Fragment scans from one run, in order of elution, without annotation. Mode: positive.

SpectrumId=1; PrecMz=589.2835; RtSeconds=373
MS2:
  x=509.4055 y=999
  x=469.3505 y=806
  x=510.4292 y=279
  x=443.3272 y=265
  x=133.0872 y=243
  x=467.4127 y=143
  x=327.1955 y=140
  x=470.3559 y=131
  x=421.2945 y=118
  x=585.3210 y=117
  x=87.0466 y=105
  x=239.0878 y=102
  x=199.0987 y=99
  x=177.1213 y=98
END

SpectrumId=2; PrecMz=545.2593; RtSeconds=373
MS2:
  x=465.3760 y=999
  x=466.3833 y=298
  x=283.1738 y=291
  x=133.0845 y=115
  x=425.3213 y=90
  x=151.1102 y=86
  x=501.2437 y=78
  x=422.3828 y=69
  x=542.4568 y=69
  x=467.3577 y=56
  x=182.0876 y=56
  x=467.4008 y=53
  x=502.2481 y=50
  x=228.1188 y=49
END

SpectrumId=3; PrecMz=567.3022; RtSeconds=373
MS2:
  x=487.3606 y=999
  x=443.3338 y=349
  x=488.3635 y=311
  x=444.3388 y=72
  x=489.3719 y=43
END

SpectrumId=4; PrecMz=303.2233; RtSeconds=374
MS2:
  x=257.2275 y=999
  x=193.1215 y=724
  x=258.2312 y=508
  x=194.1245 y=494
  x=161.1356 y=399
  x=179.1078 y=335
  x=201.1619 y=331
  x=91.0526 y=328
  x=205.1209 y=325
  x=147.1181 y=314
  x=219.1388 y=268
  x=301.2142 y=222
  x=174.1410 y=215
  x=159.1102 y=199
END

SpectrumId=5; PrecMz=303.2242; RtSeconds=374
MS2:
  x=193.1221 y=999
  x=257.2259 y=739
  x=109.0995 y=629
  x=201.1625 y=505
  x=258.2249 y=259
  x=147.1180 y=249
  x=255.2063 y=160
  x=285.2196 y=159
  x=205.1225 y=154
  x=149.1311 y=150
  x=179.1011 y=148
  x=165.1309 y=134
  x=194.1234 y=134
  x=173.1252 y=127
END

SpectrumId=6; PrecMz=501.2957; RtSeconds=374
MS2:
  x=421.3522 y=999
  x=422.3556 y=348
  x=239.1491 y=273
  x=177.1127 y=140
  x=127.1455 y=56
  x=315.2876 y=55
  x=133.0858 y=55
  x=89.0553 y=53
END

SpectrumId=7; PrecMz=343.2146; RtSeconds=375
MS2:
  x=325.2148 y=999
  x=326.2179 y=308
  x=341.2640 y=214
  x=215.2125 y=97
  x=300.1927 y=97
  x=299.2052 y=80
  x=149.0930 y=78
  x=226.2146 y=78
  x=255.2083 y=77
  x=206.8921 y=73
  x=239.1777 y=65
  x=297.2144 y=62
  x=121.0661 y=59
  x=189.1656 y=58
END

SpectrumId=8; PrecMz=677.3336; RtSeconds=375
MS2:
  x=557.4014 y=999
  x=558.4025 y=615
  x=597.4528 y=547
  x=133.0879 y=467
  x=675.3353 y=295
  x=598.4544 y=200
  x=177.1110 y=195
  x=205.1068 y=194
  x=576.4116 y=189
  x=577.4124 y=189
  x=302.0755 y=186
  x=227.1298 y=162
  x=559.3934 y=157
  x=223.1432 y=151
END

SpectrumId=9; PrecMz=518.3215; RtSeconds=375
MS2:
  x=421.3536 y=999
  x=438.3782 y=868
  x=439.3903 y=252
  x=133.0862 y=240
  x=422.3771 y=190
  x=165.0893 y=116
  x=239.1426 y=116
  x=169.0189 y=107
  x=211.1522 y=92
  x=502.2507 y=91
  x=440.3837 y=89
  x=177.1129 y=79
  x=185.1524 y=77
  x=213.1508 y=77
END

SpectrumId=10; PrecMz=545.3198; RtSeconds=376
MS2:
  x=465.3801 y=999
  x=466.3840 y=385
  x=133.0840 y=170
  x=283.1745 y=154
  x=422.3874 y=107
  x=177.1136 y=84
  x=477.3059 y=56
  x=529.3237 y=52
  x=300.1779 y=51
  x=359.2087 y=51
  x=209.1148 y=50
  x=151.0351 y=49
  x=209.0141 y=43
  x=163.0977 y=43
END

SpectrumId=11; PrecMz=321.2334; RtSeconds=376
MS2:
  x=303.2323 y=999
  x=275.2381 y=586
  x=257.2278 y=249
  x=258.2257 y=242
  x=304.2286 y=238
  x=179.1057 y=235
  x=276.2419 y=220
  x=193.1206 y=208
  x=201.1635 y=201
  x=167.1163 y=138
  x=141.0912 y=112
  x=305.2434 y=110
  x=109.0979 y=107
  x=149.1400 y=88
END

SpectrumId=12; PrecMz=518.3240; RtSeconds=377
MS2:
  x=421.3503 y=999
  x=438.3837 y=400
  x=239.1457 y=223
  x=133.0845 y=216
  x=422.3488 y=198
  x=114.1383 y=99
  x=221.1342 y=91
  x=439.3790 y=87
  x=228.1799 y=85
  x=89.0590 y=81
  x=163.1179 y=77
  x=195.1222 y=71
  x=422.3987 y=64
  x=515.3604 y=64
END

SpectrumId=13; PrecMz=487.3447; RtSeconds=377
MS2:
  x=487.3451 y=999
  x=407.3323 y=688
  x=485.7967 y=239
  x=89.0599 y=227
  x=471.3265 y=133
  x=365.1467 y=129
  x=170.0934 y=118
  x=121.0646 y=116
  x=218.2033 y=111
  x=151.0959 y=108
  x=177.1113 y=105
  x=235.0007 y=105
  x=131.0703 y=98
  x=133.0849 y=97
END

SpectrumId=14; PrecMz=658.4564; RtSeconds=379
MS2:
  x=227.2014 y=999
  x=575.4112 y=478
  x=576.4158 y=313
  x=531.3908 y=252
  x=228.2030 y=245
  x=641.4500 y=131
  x=577.4255 y=70
  x=133.0876 y=65
  x=532.3860 y=44
END

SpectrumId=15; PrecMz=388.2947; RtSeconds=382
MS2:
  x=188.1288 y=999
  x=206.1384 y=215
  x=189.1323 y=102
  x=223.0614 y=91
  x=207.1474 y=57
  x=170.1211 y=48
  x=299.0641 y=42
END

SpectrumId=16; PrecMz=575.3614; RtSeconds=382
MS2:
  x=573.4090 y=999
  x=572.4175 y=668
  x=177.1126 y=635
  x=495.4004 y=618
  x=89.0591 y=545
  x=573.3420 y=389
  x=277.0985 y=364
  x=573.8456 y=357
  x=447.2565 y=349
  x=219.1297 y=339
  x=291.2308 y=299
  x=559.3826 y=292
  x=229.2160 y=274
  x=292.2309 y=244
END

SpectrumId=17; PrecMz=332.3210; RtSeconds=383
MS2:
  x=240.2686 y=999
  x=91.0526 y=332
  x=241.2704 y=164
  x=125.0904 y=41
END

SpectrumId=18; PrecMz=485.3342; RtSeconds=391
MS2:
  x=359.2039 y=999
  x=133.0845 y=475
  x=165.0911 y=281
  x=291.2307 y=259
  x=360.2102 y=243
  x=177.1095 y=237
  x=247.2055 y=237
  x=441.3276 y=190
  x=253.1425 y=155
  x=89.0596 y=116
  x=335.2685 y=111
  x=121.0651 y=105
  x=315.1768 y=90
  x=221.1393 y=87
END

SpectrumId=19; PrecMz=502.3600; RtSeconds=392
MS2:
  x=485.3466 y=999
  x=486.3519 y=316
  x=133.0865 y=205
  x=359.2053 y=199
  x=121.0633 y=120
  x=247.2081 y=112
  x=292.2336 y=112
  x=165.0898 y=108
  x=291.2292 y=99
  x=177.1127 y=91
  x=89.0638 y=69
  x=454.2934 y=58
  x=149.0913 y=54
  x=360.2096 y=51
END

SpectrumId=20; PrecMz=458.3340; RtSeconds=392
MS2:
  x=441.3196 y=999
  x=315.1836 y=360
  x=442.3287 y=336
  x=316.1875 y=196
  x=247.2068 y=134
  x=133.0865 y=121
  x=291.2294 y=86
  x=209.1129 y=83
  x=307.2766 y=76
  x=421.3437 y=75
  x=193.1605 y=72
  x=127.1490 y=70
  x=397.3047 y=64
  x=359.3485 y=60
END

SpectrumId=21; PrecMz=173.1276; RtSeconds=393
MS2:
  x=131.0819 y=999
  x=150.9428 y=683
  x=131.9214 y=287
END

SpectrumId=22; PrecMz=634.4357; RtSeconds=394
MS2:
  x=617.4247 y=999
  x=247.2054 y=525
  x=618.4216 y=517
  x=248.2092 y=352
  x=133.0879 y=338
  x=513.3651 y=325
  x=291.2250 y=233
  x=553.4220 y=222
  x=213.0467 y=189
  x=166.0934 y=181
  x=246.1583 y=181
  x=606.8629 y=179
  x=292.2442 y=177
  x=193.1159 y=173
END

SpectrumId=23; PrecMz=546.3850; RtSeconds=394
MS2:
  x=529.3705 y=999
  x=530.3781 y=222
  x=247.2003 y=183
  x=403.2311 y=174
  x=177.1104 y=148
  x=543.3726 y=141
  x=133.0898 y=124
  x=335.2502 y=117
  x=291.2311 y=112
  x=271.1568 y=103
  x=309.1889 y=91
  x=488.3679 y=84
  x=328.6933 y=80
  x=487.3531 y=68
END

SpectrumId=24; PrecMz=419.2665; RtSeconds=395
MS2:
  x=133.0855 y=999
  x=413.8071 y=999
  x=293.1380 y=974
  x=413.7804 y=833
  x=191.1832 y=783
  x=239.1527 y=766
  x=417.2764 y=708
  x=390.2147 y=649
  x=202.1626 y=616
  x=403.0427 y=608
  x=283.1528 y=600
  x=163.1488 y=591
  x=339.2791 y=508
  x=202.0416 y=500
END

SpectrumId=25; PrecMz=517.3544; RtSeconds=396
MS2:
  x=435.3720 y=999
  x=514.3246 y=527
  x=436.3676 y=492
  x=339.2463 y=443
  x=177.1143 y=433
  x=515.3232 y=391
  x=480.2677 y=372
  x=458.2142 y=369
  x=133.0940 y=301
  x=129.0909 y=294
  x=515.3892 y=291
  x=192.0237 y=288
  x=147.1011 y=262
  x=489.0211 y=239
END

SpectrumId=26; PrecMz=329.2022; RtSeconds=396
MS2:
  x=187.1124 y=999
  x=199.1130 y=516
  x=269.1909 y=478
  x=227.1455 y=299
  x=188.1140 y=290
  x=213.1294 y=235
  x=199.1558 y=217
  x=307.2165 y=151
  x=172.0825 y=146
  x=169.1098 y=132
  x=270.1884 y=132
  x=239.1519 y=119
  x=327.1841 y=117
  x=265.2065 y=112
END

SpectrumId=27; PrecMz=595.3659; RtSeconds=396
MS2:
  x=254.2517 y=999
  x=243.1187 y=748
  x=509.2844 y=437
  x=101.0951 y=419
  x=336.2284 y=398
  x=316.2905 y=389
  x=352.1746 y=389
  x=183.2220 y=372
  x=496.3016 y=372
  x=227.1962 y=363
  x=227.1291 y=359
  x=332.1998 y=359
  x=208.0511 y=355
  x=289.2290 y=333
END

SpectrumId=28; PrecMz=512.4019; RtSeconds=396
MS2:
  x=327.2010 y=999
  x=509.3360 y=474
  x=510.3978 y=391
  x=445.3665 y=357
  x=177.1086 y=296
  x=89.0574 y=270
  x=169.1259 y=245
  x=510.3458 y=229
  x=173.1110 y=201
  x=87.0449 y=194
  x=328.2039 y=194
  x=205.1435 y=191
  x=347.1547 y=190
  x=278.1091 y=176
END

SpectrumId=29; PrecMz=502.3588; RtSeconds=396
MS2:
  x=485.3479 y=999
  x=359.2091 y=368
  x=486.3470 y=235
  x=177.1124 y=137
  x=499.3619 y=111
  x=286.0758 y=108
  x=478.2688 y=107
  x=415.4068 y=103
  x=487.3608 y=103
  x=456.2228 y=102
  x=316.2278 y=95
  x=500.3600 y=95
  x=407.2021 y=94
  x=161.0863 y=92
END

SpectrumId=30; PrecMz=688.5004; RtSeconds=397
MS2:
  x=133.0850 y=999
  x=589.4299 y=963
  x=177.1161 y=951
  x=228.1212 y=846
  x=685.8903 y=794
  x=117.0885 y=701
  x=611.4664 y=645
  x=87.0407 y=576
  x=671.4887 y=560
  x=134.0941 y=459
  x=630.4578 y=459
  x=686.4774 y=451
  x=175.1299 y=423
  x=307.0786 y=419
END

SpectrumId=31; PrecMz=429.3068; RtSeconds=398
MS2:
  x=427.3496 y=999
  x=228.1193 y=843
  x=209.1586 y=602
  x=228.2804 y=522
  x=151.0996 y=457
  x=383.3200 y=452
  x=207.1840 y=407
  x=409.3406 y=372
  x=263.2414 y=341
  x=163.1516 y=331
  x=231.0475 y=311
  x=240.2313 y=301
  x=409.2686 y=301
  x=353.1820 y=281
END

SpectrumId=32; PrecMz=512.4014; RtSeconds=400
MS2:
  x=495.3875 y=999
  x=496.3926 y=287
  x=133.0856 y=172
  x=89.0587 y=86
  x=327.2030 y=84
  x=177.1117 y=81
  x=257.2473 y=80
  x=301.2729 y=69
  x=497.4031 y=66
  x=117.0905 y=50
END

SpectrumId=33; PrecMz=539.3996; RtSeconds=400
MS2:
  x=537.3249 y=999
  x=177.1131 y=805
  x=371.2211 y=758
  x=133.0890 y=671
  x=240.1571 y=551
  x=221.1438 y=496
  x=89.0595 y=458
  x=457.3491 y=455
  x=117.0979 y=416
  x=403.2292 y=374
  x=458.3455 y=371
  x=282.2784 y=367
  x=130.0871 y=364
  x=379.1588 y=364
END

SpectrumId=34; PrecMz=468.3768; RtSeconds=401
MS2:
  x=451.3611 y=999
  x=452.3660 y=310
  x=283.1759 y=140
  x=177.1130 y=108
  x=133.0874 y=103
  x=89.0605 y=83
  x=453.3672 y=72
END

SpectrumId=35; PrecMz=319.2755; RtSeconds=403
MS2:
  x=151.0962 y=999
  x=133.0861 y=519
  x=89.0607 y=415
  x=85.1035 y=87
  x=99.1186 y=66
  x=152.0988 y=59
  x=317.2118 y=52
  x=261.1131 y=43
END

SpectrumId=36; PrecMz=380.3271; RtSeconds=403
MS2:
  x=363.3108 y=999
  x=364.3121 y=233
  x=195.1218 y=118
  x=133.0863 y=103
  x=89.0597 y=65
  x=177.1098 y=43
END

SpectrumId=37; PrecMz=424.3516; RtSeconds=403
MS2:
  x=407.3375 y=999
  x=408.3350 y=179
  x=133.0904 y=148
  x=239.1443 y=104
  x=89.0594 y=86
  x=363.3166 y=83
  x=409.3427 y=75
  x=422.3541 y=57
  x=177.1086 y=47
  x=252.1844 y=47
  x=364.3038 y=46
  x=168.0709 y=43
  x=109.1036 y=42
  x=351.2480 y=40
END

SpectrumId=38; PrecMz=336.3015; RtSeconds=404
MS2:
  x=319.2859 y=999
  x=151.0968 y=380
  x=133.0880 y=210
  x=320.2815 y=122
  x=125.1334 y=53
  x=169.1935 y=45
  x=275.2568 y=41
  x=320.3866 y=41
END

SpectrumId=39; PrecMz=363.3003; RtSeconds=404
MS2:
  x=195.1200 y=999
  x=89.0555 y=310
  x=323.2042 y=233
  x=112.1226 y=215
  x=134.0868 y=211
  x=208.9923 y=204
  x=301.1657 y=198
  x=169.0300 y=196
  x=108.0700 y=178
  x=111.1211 y=173
  x=133.0817 y=145
  x=251.0815 y=145
  x=231.1364 y=134
  x=276.1609 y=132
END

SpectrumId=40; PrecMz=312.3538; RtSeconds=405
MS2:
  x=310.3464 y=999
  x=183.2095 y=293
  x=253.2265 y=242
  x=253.1977 y=181
  x=283.0304 y=171
  x=310.1992 y=161
  x=211.0088 y=132
  x=265.1430 y=115
END

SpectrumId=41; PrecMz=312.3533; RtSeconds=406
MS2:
  x=310.3434 y=999
  x=240.1620 y=317
  x=310.3729 y=313
  x=205.1905 y=277
  x=171.1319 y=203
  x=287.8423 y=203
  x=294.2877 y=172
  x=83.0943 y=166
  x=191.1832 y=154
  x=310.3092 y=108
  x=124.0239 y=105
END

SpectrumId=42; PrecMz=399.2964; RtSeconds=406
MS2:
  x=359.2942 y=999
  x=342.2956 y=331
  x=341.2791 y=268
  x=137.1342 y=184
  x=360.3095 y=184
  x=285.2363 y=172
  x=257.2069 y=158
  x=221.1411 y=136
  x=362.2843 y=136
  x=203.1771 y=133
  x=189.1451 y=129
  x=304.1690 y=126
  x=135.0803 y=124
  x=243.1748 y=124
END

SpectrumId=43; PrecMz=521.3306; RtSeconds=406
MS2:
  x=519.2656 y=999
  x=434.1591 y=220
  x=518.8379 y=188
  x=433.1511 y=179
  x=443.3287 y=139
  x=519.3867 y=111
  x=357.0854 y=94
  x=125.0858 y=92
  x=242.1743 y=92
  x=219.1230 y=87
  x=519.8203 y=80
  x=481.3618 y=76
  x=201.0931 y=75
  x=492.2547 y=71
END

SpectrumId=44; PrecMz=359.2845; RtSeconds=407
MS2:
  x=341.2851 y=999
  x=342.2851 y=352
  x=323.2668 y=206
  x=245.1902 y=190
  x=93.0700 y=176
  x=231.1785 y=167
  x=246.1940 y=166
  x=189.1663 y=161
  x=85.0633 y=157
  x=137.1301 y=149
  x=221.1916 y=146
  x=163.1470 y=139
  x=81.0699 y=136
  x=187.1482 y=136
END

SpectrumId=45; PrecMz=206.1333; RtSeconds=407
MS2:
  x=188.1274 y=999
  x=170.1143 y=979
  x=113.0590 y=424
  x=186.9674 y=376
  x=137.0096 y=252
  x=134.0863 y=200
END

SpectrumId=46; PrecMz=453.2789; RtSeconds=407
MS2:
  x=147.1127 y=999
  x=89.0578 y=914
  x=351.2089 y=863
  x=450.8053 y=791
  x=210.1126 y=778
  x=285.1464 y=668
  x=213.1619 y=655
  x=123.1170 y=629
  x=124.0381 y=629
  x=181.0841 y=603
  x=166.0914 y=597
  x=352.7155 y=558
  x=431.1549 y=525
  x=259.0558 y=519
END

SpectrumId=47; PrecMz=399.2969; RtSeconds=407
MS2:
  x=359.2934 y=999
  x=135.1221 y=938
  x=382.1439 y=885
  x=339.2430 y=869
  x=120.0851 y=831
  x=107.0873 y=618
  x=397.2408 y=603
  x=315.2605 y=595
  x=331.1538 y=564
  x=397.3362 y=564
  x=149.0112 y=557
  x=362.2515 y=549
  x=187.9963 y=542
  x=191.1305 y=542
END

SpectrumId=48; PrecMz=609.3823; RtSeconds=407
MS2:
  x=531.3900 y=999
  x=606.8950 y=513
  x=187.1334 y=356
  x=264.1862 y=347
  x=243.1565 y=330
  x=226.2176 y=307
  x=590.4362 y=307
  x=175.1396 y=293
  x=133.0861 y=285
  x=553.2968 y=262
  x=355.2247 y=259
  x=453.3021 y=250
  x=512.8504 y=250
  x=281.1875 y=236
END

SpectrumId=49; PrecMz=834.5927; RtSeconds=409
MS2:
  x=635.3876 y=999
  x=177.1132 y=661
  x=227.2150 y=661
  x=522.3868 y=584
  x=265.1634 y=488
  x=626.8005 y=442
  x=261.1244 y=429
  x=709.4039 y=429
  x=719.3652 y=429
  x=179.2301 y=415
  x=781.2684 y=401
  x=147.0990 y=392
  x=540.0771 y=374
  x=788.4139 y=374
END

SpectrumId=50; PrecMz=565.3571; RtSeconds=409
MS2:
  x=562.8758 y=999
  x=563.3733 y=644
  x=562.3795 y=528
  x=133.0832 y=476
  x=487.3469 y=330
  x=203.1625 y=274
  x=171.9853 y=257
  x=125.1311 y=254
  x=205.1847 y=254
  x=230.2242 y=249
  x=451.3608 y=244
  x=147.0422 y=237
  x=139.0762 y=217
  x=265.1789 y=215
END

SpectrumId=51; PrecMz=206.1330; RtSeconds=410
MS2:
  x=206.1355 y=999
  x=188.1282 y=138
  x=171.1230 y=125
  x=102.0587 y=91
  x=194.9956 y=85
  x=170.1164 y=55
  x=123.1133 y=35
END

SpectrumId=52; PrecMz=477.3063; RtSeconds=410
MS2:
  x=458.3673 y=999
  x=475.3015 y=982
  x=219.1563 y=880
  x=197.1261 y=762
  x=285.1707 y=753
  x=235.1702 y=736
  x=186.1928 y=728
  x=437.3088 y=728
  x=393.3166 y=719
  x=199.1399 y=703
  x=460.3983 y=685
  x=240.2347 y=660
  x=474.3210 y=660
  x=372.7228 y=635
END

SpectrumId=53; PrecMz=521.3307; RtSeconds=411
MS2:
  x=518.3367 y=999
  x=518.8379 y=811
  x=479.3147 y=646
  x=477.2915 y=626
  x=133.0839 y=504
  x=519.3536 y=416
  x=89.0662 y=373
  x=481.3647 y=356
  x=229.2176 y=353
  x=519.3174 y=316
  x=161.1174 y=290
  x=153.0904 y=285
  x=443.3234 y=276
  x=518.2865 y=276
END

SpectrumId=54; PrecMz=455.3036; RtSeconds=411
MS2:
  x=219.1372 y=999
  x=409.3118 y=924
  x=151.0739 y=766
  x=189.1616 y=741
  x=175.1510 y=705
  x=119.0872 y=422
  x=187.1461 y=372
  x=191.1842 y=345
  x=151.0978 y=344
  x=203.1776 y=338
  x=201.1682 y=337
  x=271.2401 y=337
  x=329.2432 y=319
  x=203.1900 y=299
END

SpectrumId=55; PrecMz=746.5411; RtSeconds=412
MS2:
  x=547.3333 y=999
  x=133.0872 y=615
  x=177.1080 y=503
  x=744.4427 y=431
  x=680.9260 y=381
  x=259.2405 y=325
  x=503.3065 y=322
  x=742.9967 y=315
  x=458.2098 y=296
  x=147.1020 y=289
  x=177.1296 y=289
  x=462.3131 y=283
  x=177.0221 y=279
  x=569.7993 y=273
END

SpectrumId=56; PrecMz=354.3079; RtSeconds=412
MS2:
  x=331.3021 y=999
  x=313.2941 y=289
  x=97.0457 y=272
  x=95.0343 y=178
  x=296.2845 y=173
  x=202.1342 y=166
  x=332.3048 y=153
  x=246.0626 y=121
  x=314.2991 y=116
  x=311.2747 y=112
  x=111.1168 y=110
  x=229.1226 y=103
  x=310.3503 y=103
  x=258.2137 y=83
END

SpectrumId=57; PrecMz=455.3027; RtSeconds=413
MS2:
  x=151.0752 y=999
  x=409.3087 y=636
  x=219.1367 y=481
  x=175.1473 y=435
  x=391.2983 y=350
  x=121.0994 y=342
  x=313.2165 y=341
  x=203.1758 y=334
  x=109.0984 y=302
  x=437.3492 y=296
  x=410.3110 y=292
  x=177.1328 y=206
  x=231.1353 y=205
  x=187.1462 y=203
END

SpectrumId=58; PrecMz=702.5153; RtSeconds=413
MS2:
  x=459.2860 y=999
  x=133.0871 y=809
  x=693.3588 y=646
  x=699.4843 y=558
  x=144.0778 y=544
  x=202.1705 y=497
  x=543.3536 y=479
  x=103.0755 y=469
  x=194.0566 y=446
  x=240.2312 y=441
  x=678.7385 y=423
  x=221.1470 y=404
  x=461.2453 y=404
  x=220.1146 y=395
END

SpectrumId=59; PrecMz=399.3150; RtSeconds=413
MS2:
  x=205.1621 y=999
  x=381.3179 y=660
  x=85.0637 y=570
  x=201.1648 y=388
  x=107.0835 y=343
  x=175.1455 y=314
  x=163.1479 y=312
  x=206.1645 y=248
  x=383.3002 y=248
  x=220.1720 y=239
  x=382.3223 y=226
  x=140.1150 y=190
  x=379.3107 y=186
  x=95.0910 y=184
END

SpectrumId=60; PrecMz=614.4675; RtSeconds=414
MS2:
  x=415.2569 y=999
  x=133.0851 y=468
  x=177.1113 y=320
  x=416.2516 y=122
  x=597.4605 y=108
  x=89.0614 y=105
  x=221.1398 y=88
  x=541.7699 y=76
  x=407.2661 y=75
  x=416.3045 y=74
  x=371.2224 y=72
  x=178.1140 y=71
  x=283.1658 y=70
  x=293.1987 y=70
END

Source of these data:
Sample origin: Homo sapiens
Acquired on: maXis
Preparation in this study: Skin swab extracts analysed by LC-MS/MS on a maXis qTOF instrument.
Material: skin swab extract
Dataset: skin swabs
